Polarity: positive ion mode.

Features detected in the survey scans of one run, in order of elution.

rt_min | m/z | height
17.72 | 478.434 | 1.9e1
17.72 | 614.556 | 6.5e1
17.72 | 522.499 | 6.0e1
17.72 | 704.687 | 5.8e1
17.72 | 563.520 | 5.5e1
17.72 | 877.826 | 3.1e1
17.72 | 1217.771 | 2.6e1
17.72 | 923.785 | 2.3e1
17.72 | 515.888 | 1.8e1
17.72 | 393.294 | 1.8e1
17.73 | 589.528 | 5.2e1
17.73 | 677.667 | 4.6e1
17.73 | 714.667 | 4.5e1
17.73 | 573.513 | 4.1e1
17.73 | 518.465 | 3.2e1
17.74 | 577.538 | 6.5e1
17.74 | 700.653 | 5.7e1
17.74 | 549.506 | 5.0e1
17.74 | 508.485 | 5.0e1
17.74 | 587.526 | 4.6e1
17.74 | 494.465 | 3.5e1
17.74 | 521.477 | 3.3e1
17.74 | 528.543 | 3.0e1
17.74 | 338.336 | 2.2e1
17.74 | 1149.823 | 1.0e1
17.75 | 617.580 | 6.2e1
17.75 | 692.694 | 5.7e1
17.75 | 670.611 | 5.2e1
17.75 | 665.661 | 4.5e1
17.75 | 498.499 | 3.5e1
17.75 | 537.903 | 2.4e1
17.75 | 505.437 | 2.2e1
17.76 | 584.591 | 6.0e1
17.76 | 702.681 | 6.0e1
17.76 | 551.522 | 5.7e1
17.76 | 617.568 | 5.6e1
17.76 | 586.514 | 5.6e1
17.76 | 656.595 | 5.6e1
17.76 | 601.531 | 5.5e1
17.76 | 583.588 | 4.7e1
17.76 | 708.697 | 4.5e1
17.76 | 520.481 | 4.4e1
17.76 | 960.585 | 3.4e1
17.76 | 763.512 | 3.0e1
17.76 | 486.501 | 2.2e1
17.77 | 661.641 | 6.1e1
17.77 | 628.571 | 6.0e1
17.77 | 716.694 | 5.9e1
17.77 | 553.537 | 5.6e1
17.77 | 673.621 | 3.7e1
17.77 | 421.326 | 3.7e1
17.77 | 484.480 | 3.3e1
17.77 | 482.461 | 3.3e1
17.77 | 745.718 | 2.1e1
17.77 | 591.558 | 6.5e1
17.77 | 508.478 | 5.0e1
17.77 | 506.465 | 4.9e1
17.77 | 570.594 | 4.5e1
17.77 | 627.564 | 4.3e1
17.77 | 569.568 | 4.2e1
17.77 | 547.493 | 4.1e1
17.77 | 657.596 | 4.0e1
17.77 | 722.750 | 2.2e1
17.77 | 667.572 | 2.1e1
17.78 | 526.529 | 6.8e1
17.78 | 658.623 | 6.1e1
17.78 | 544.474 | 3.2e1
17.78 | 517.447 | 3.0e1
17.79 | 686.641 | 6.1e1
17.79 | 629.574 | 5.2e1
17.79 | 668.602 | 4.0e1
17.82 | 304.884 | 6.1e1
17.82 | 107.961 | 6.0e1
17.83 | 262.862 | 5.4e1
17.83 | 422.789 | 4.9e1
17.83 | 363.797 | 3.2e1
17.83 | 508.698 | 4.0e1
17.84 | 475.718 | 3.3e1
17.84 | 286.886 | 2.9e1
17.84 | 217.864 | 1.7e1
17.85 | 187.955 | 2.4e1
17.87 | 169.977 | 6.2e1
17.87 | 273.895 | 2.3e1
17.87 | 214.894 | 2.1e1
17.88 | 239.885 | 6.3e1
17.88 | 171.988 | 4.1e1
17.88 | 283.914 | 2.1e1
17.88 | 174.957 | 6.3e1
17.88 | 133.926 | 5.9e1
17.88 | 129.953 | 2.6e1
17.89 | 156.964 | 5.4e1
17.89 | 160.951 | 3.9e1
17.89 | 129.958 | 2.5e1
17.89 | 379.781 | 1.4e1
17.89 | 442.796 | 1.1e1
17.90 | 270.886 | 5.8e1
17.90 | 358.802 | 4.0e1
17.90 | 203.970 | 3.5e1
17.90 | 175.952 | 3.2e1
17.90 | 274.863 | 3.1e1
17.90 | 346.783 | 1.3e1
17.91 | 127.963 | 2.1e1
17.92 | 287.883 | 6.0e1
17.92 | 453.777 | 6.0e1
17.92 | 408.781 | 5.8e1
17.92 | 304.885 | 4.8e1
17.92 | 363.789 | 3.9e1
17.92 | 110.519 | 3.8e1
17.93 | 147.967 | 6.5e1
17.93 | 163.993 | 1.9e1
17.93 | 121.959 | 1.0e1
17.94 | 126.962 | 3.2e1
17.94 | 451.782 | 1.9e1
17.94 | 525.716 | 1.5e1
17.94 | 427.764 | 1.2e1
17.94 | 139.965 | 6.3e1
17.94 | 109.018 | 1.9e1
17.94 | 576.665 | 1.8e1
17.95 | 171.993 | 5.5e1
17.95 | 455.766 | 3.8e1
17.96 | 147.969 | 6.6e1
17.96 | 410.775 | 2.7e1
17.96 | 416.749 | 1.3e1
17.97 | 210.921 | 5.3e1
17.97 | 133.970 | 2.4e1
17.97 | 695.580 | 2.1e1
17.97 | 604.640 | 1.1e1
17.97 | 122.957 | 9.1e0
17.98 | 338.841 | 6.7e1
17.98 | 185.957 | 4.1e1
17.98 | 131.968 | 2.6e1
17.98 | 176.970 | 9.1e0
17.99 | 206.429 | 1.6e1
17.99 | 631.619 | 8.2e0
17.99 | 249.386 | 2.8e1
17.99 | 309.837 | 2.7e1
17.99 | 339.838 | 2.0e1
17.99 | 134.472 | 1.9e1
17.99 | 300.903 | 1.9e1
18.00 | 145.932 | 3.6e1
18.00 | 127.452 | 1.8e1
18.01 | 185.961 | 4.4e1
18.01 | 146.979 | 3.1e1
18.01 | 109.022 | 1.4e1
18.01 | 547.742 | 1.4e1
18.01 | 477.750 | 1.0e1
18.02 | 143.962 | 4.4e1
18.02 | 144.983 | 2.8e1
18.02 | 506.729 | 1.9e1
18.02 | 260.868 | 1.6e1
18.02 | 411.755 | 9.1e0
18.03 | 241.392 | 1.9e1
18.03 | 232.948 | 1.3e1
18.03 | 284.355 | 1.0e1
18.03 | 325.332 | 1.0e1
18.04 | 490.733 | 2.1e1
18.05 | 408.783 | 3.2e1
18.05 | 121.957 | 1.3e1
18.05 | 209.918 | 1.0e1
18.05 | 125.468 | 2.2e1
18.05 | 223.987 | 1.3e1
18.05 | 165.952 | 1.2e1
18.06 | 303.881 | 3.2e1
18.06 | 131.973 | 2.0e1
18.06 | 431.742 | 1.5e1
18.06 | 461.742 | 1.3e1
18.07 | 165.446 | 4.7e1
18.08 | 139.963 | 5.3e1
18.08 | 412.744 | 1.6e1
18.09 | 415.749 | 2.4e1
18.09 | 244.865 | 1.3e1
18.09 | 211.924 | 9.8e0
18.10 | 334.869 | 6.7e1
18.10 | 259.884 | 3.4e1
18.10 | 185.916 | 2.5e1
18.10 | 455.770 | 2.0e1
18.10 | 503.773 | 1.3e1
18.10 | 492.714 | 1.0e1
18.10 | 340.839 | 9.1e0
18.10 | 164.450 | 8.1e0
18.10 | 145.929 | 4.4e1
18.10 | 410.770 | 3.3e1
18.10 | 100.509 | 2.1e1
18.10 | 166.441 | 1.3e1
18.11 | 139.965 | 6.2e1
18.11 | 310.849 | 4.4e1
18.12 | 287.887 | 5.6e1
18.12 | 115.965 | 4.2e1
18.12 | 223.908 | 1.8e1
18.12 | 466.720 | 1.1e1
18.13 | 143.961 | 3.6e1
18.13 | 241.886 | 2.3e1
18.13 | 131.969 | 1.9e1
18.13 | 110.517 | 1.6e1
18.13 | 125.963 | 1.1e1
18.15 | 184.981 | 2.2e1
18.15 | 416.737 | 1.5e1
18.15 | 387.806 | 1.1e1
18.15 | 172.952 | 8.1e0
18.16 | 143.958 | 3.6e1
